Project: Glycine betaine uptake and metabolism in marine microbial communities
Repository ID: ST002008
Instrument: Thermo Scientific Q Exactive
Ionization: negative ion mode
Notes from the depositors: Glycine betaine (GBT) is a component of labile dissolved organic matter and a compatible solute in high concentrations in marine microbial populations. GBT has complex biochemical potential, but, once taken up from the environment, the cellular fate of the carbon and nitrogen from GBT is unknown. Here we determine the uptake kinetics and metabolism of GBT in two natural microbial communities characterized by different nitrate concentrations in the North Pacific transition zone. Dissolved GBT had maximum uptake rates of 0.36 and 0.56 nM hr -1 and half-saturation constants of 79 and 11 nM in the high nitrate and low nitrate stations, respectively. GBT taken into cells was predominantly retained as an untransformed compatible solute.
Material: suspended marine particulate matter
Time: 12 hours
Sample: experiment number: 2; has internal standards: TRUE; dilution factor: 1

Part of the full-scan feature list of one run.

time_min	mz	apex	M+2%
0.08	98.0235	1.0e6	-
0.08	88.0027	7.5e5	-
0.08	72.9918	7.4e5	-
0.08	166.0613	7.0e5	-
0.08	96.0078	6.9e5	-
0.08	82.9597	6.6e5	-
0.08	115.0024	6.6e5	-
0.08	140.0454	5.9e5	-
0.08	114.0184	5.6e5	-
0.08	152.0455	5.3e5	-
0.08	87.0075	4.9e5	-
0.08	96.9685	4.7e5	-
0.08	138.0298	4.4e5	-
0.08	126.0298	3.4e5	-
0.08	87.0187	3.2e5	-
0.08	112.0392	2.8e5	-
0.08	154.0613	2.8e5	-
0.08	100.0028	2.1e5	-
0.08	112.0028	1.4e5	-
0.08	141.0190	1.1e5	-
0.08	89.0231	1.1e5	-
0.12	118.9170	4.0e5	-
0.13	198.0779	6.7e5	-
0.13	96.0555	5.5e5	-
0.13	108.0555	5.0e5	-
0.13	161.0824	4.7e5	-
0.13	104.0242	4.2e5	-
0.13	155.0354	2.5e5	-
0.13	169.0510	2.0e5	-
0.13	143.0351	1.8e5	-
0.13	224.0939	1.3e5	-
0.15	69.0081	6.8e5	-
0.15	112.9980	4.3e5	-
0.15	160.0619	3.6e5	-
0.15	185.0824	2.7e5	-
0.15	71.0126	2.1e5	-
0.15	146.9650	1.4e5	-
0.16	239.1054	2.1e5	-
0.16	101.0232	1.3e5	-
0.18	108.0190	5.4e5	-
0.18	60.8694	4.9e5	-
0.18	117.0181	4.7e5	-
0.18	228.0229	2.4e5	-
0.18	84.0442	1.6e5	-
0.18	311.1686	1.2e5	-
0.20	173.0823	7.3e5	-
0.20	138.0661	6.9e5	-
0.20	134.0712	5.1e5	-
0.20	123.0664	5.1e5	-
0.20	162.0776	5.1e5	-
0.20	61.0031	3.3e5	-
0.20	204.0884	2.6e5	-
0.20	148.0617	2.5e5	-
0.20	94.0398	2.4e5	-
0.20	115.0389	1.6e5	-
0.20	128.0090	1.2e5	-
0.21	74.0234	4.4e5	-
0.21	256.2361	3.5e5	-
0.21	73.0156	2.6e5	-
0.21	201.9054	1.3e5	-
0.23	194.9052	8.9e5	-
0.23	256.8461	1.7e5	-
0.24	72.0078	5.9e5	-
0.24	325.1840	1.1e5	-
0.26	73.0282	5.2e5	-
0.26	228.0179	2.7e5	-
0.26	227.2012	1.7e5	-
0.29	60.8695	5.8e5	-
0.29	473.2826	9.5e4	-
0.31	184.0066	3.6e5	-
0.32	213.0727	2.0e5	-
0.32	82.9597	1.2e5	-
0.34	210.0588	3.6e5	-
0.34	239.1056	2.1e5	-
0.34	228.0142	1.9e5	-
0.34	92.0493	1.5e5	-
0.36	60.8695	7.0e5	-
0.36	61.0174	6.2e5	-
0.37	214.0799	1.8e5	-
0.39	115.0752	4.6e5	-
0.39	60.9737	1.7e5	-
0.40	61.0358	3.3e5	-
0.42	104.0242	1.7e5	-
0.45	91.0208	4.5e5	-
0.45	123.0665	2.3e5	-
0.45	228.0094	2.0e5	-
0.45	336.3276	1.2e5	-
0.47	99.0187	5.3e5	-
0.47	100.0392	4.9e5	-
0.47	65.9972	3.9e5	-
0.47	69.0081	3.5e5	-
0.47	60.9576	2.1e5	-
0.47	100.0028	1.7e5	-
0.47	102.0548	1.3e5	-
0.50	76.9867	3.7e5	-
0.50	80.0104	1.4e5	-
0.52	115.0389	1.0e5	-
0.53	63.9994	1.7e5	-
0.53	92.0493	1.6e5	-
0.55	311.1686	1.9e5	-
0.55	128.0341	1.7e5	-
0.57	178.9021	2.2e5	-
0.58	227.9995	2.2e5	-
0.58	109.0505	1.6e5	-
0.58	228.9316	1.4e5	-
0.60	61.0267	2.8e5	-
0.63	66.0085	6.2e5	-
0.64	92.0242	9.9e5	-
0.64	68.0130	7.7e5	-
0.64	82.0286	5.9e5	-
0.64	121.0395	2.9e5	-
0.64	111.0188	1.8e5	-
0.66	74.0235	2.8e5	-
0.67	148.0506	1.1e6	-
0.67	134.0349	1.1e6	-
0.67	147.0666	1.1e6	-
0.67	163.0616	9.8e5	-
0.67	150.0663	8.5e5	-
0.67	136.0505	8.2e5	-
0.67	90.0085	8.1e5	-
0.67	198.0779	7.7e5	-
0.67	162.0663	7.5e5	-
0.67	175.0617	7.2e5	-
0.67	173.0824	7.1e5	-
0.67	189.0774	6.8e5	-
0.67	122.0348	6.8e5	-
0.67	213.0887	6.8e5	-
0.67	144.0557	6.8e5	-
0.67	172.0620	6.7e5	-
0.67	146.0713	6.7e5	-
0.67	119.0603	5.9e5	-
0.67	185.0824	5.7e5	-
0.67	135.0665	5.4e5	-
0.67	174.0776	5.3e5	-
0.67	200.0935	5.3e5	-
0.67	124.0505	5.2e5	-
0.67	116.0243	4.9e5	-
0.67	210.0780	4.7e5	-
0.67	202.0729	4.5e5	-
0.67	225.0890	4.4e5	-
0.67	187.0618	4.4e5	-
0.67	162.0776	4.3e5	-
0.67	216.0886	4.0e5	-
0.67	183.0668	3.9e5	-
0.67	160.0507	3.7e5	-
0.67	173.0459	3.5e5	-
0.67	133.0395	3.5e5	-
0.67	161.0823	3.5e5	-
0.67	228.0889	3.4e5	-
0.67	188.0934	3.4e5	-
0.67	146.0350	3.4e5	-
0.67	165.0773	3.4e5	-
0.67	89.0132	3.2e5	-
0.67	199.0732	3.2e5	-
0.67	123.0664	3.1e5	-
0.67	161.0459	3.1e5	-
0.67	201.0776	3.1e5	-
0.67	190.0727	3.0e5	-
0.67	239.1054	3.0e5	-
0.67	191.0932	2.8e5	-
0.67	204.0885	2.4e5	-
0.67	137.0346	2.4e5	-
0.67	135.0553	2.3e5	-
0.67	119.0239	2.3e5	-
0.67	160.0619	2.3e5	-
0.67	148.0619	1.8e5	-
0.67	100.0028	1.8e5	-
0.67	164.0820	1.7e5	-
0.67	122.9664	1.5e5	-
0.67	155.0354	1.2e5	-
0.69	61.0042	2.5e5	-
0.69	154.0864	1.5e5	-
0.71	227.9957	2.0e5	-
0.72	93.0082	3.4e5	-
0.72	80.9155	1.2e5	-
0.74	60.9675	3.2e5	-
0.75	157.0149	6.6e5	-
0.75	72.9919	1.5e5	-
0.77	115.0390	1.2e5	-
0.79	92.0242	1.0e6	-
0.79	227.9910	1.8e5	-
0.79	227.2015	9.0e4	-
0.84	60.8695	5.2e5	-
0.84	214.0802	2.4e5	-
0.87	226.0540	3.2e5	-
0.87	61.0047	2.2e5	-
0.87	227.9873	2.2e5	-
0.87	160.0620	1.1e5	-
0.88	117.0909	1.2e5	-
0.90	60.8695	7.4e5	-
0.90	239.1128	9.1e4	-
0.90	82.9597	8.2e4	-
0.91	239.1063	1.0e5	-
0.93	130.0400	1.0e6	-
0.93	105.0446	1.0e6	-
0.93	131.0352	9.8e5	-
0.93	133.0508	8.3e5	-
0.93	171.0668	8.2e5	-
0.93	118.0399	8.0e5	-
0.93	123.0553	7.0e5	-
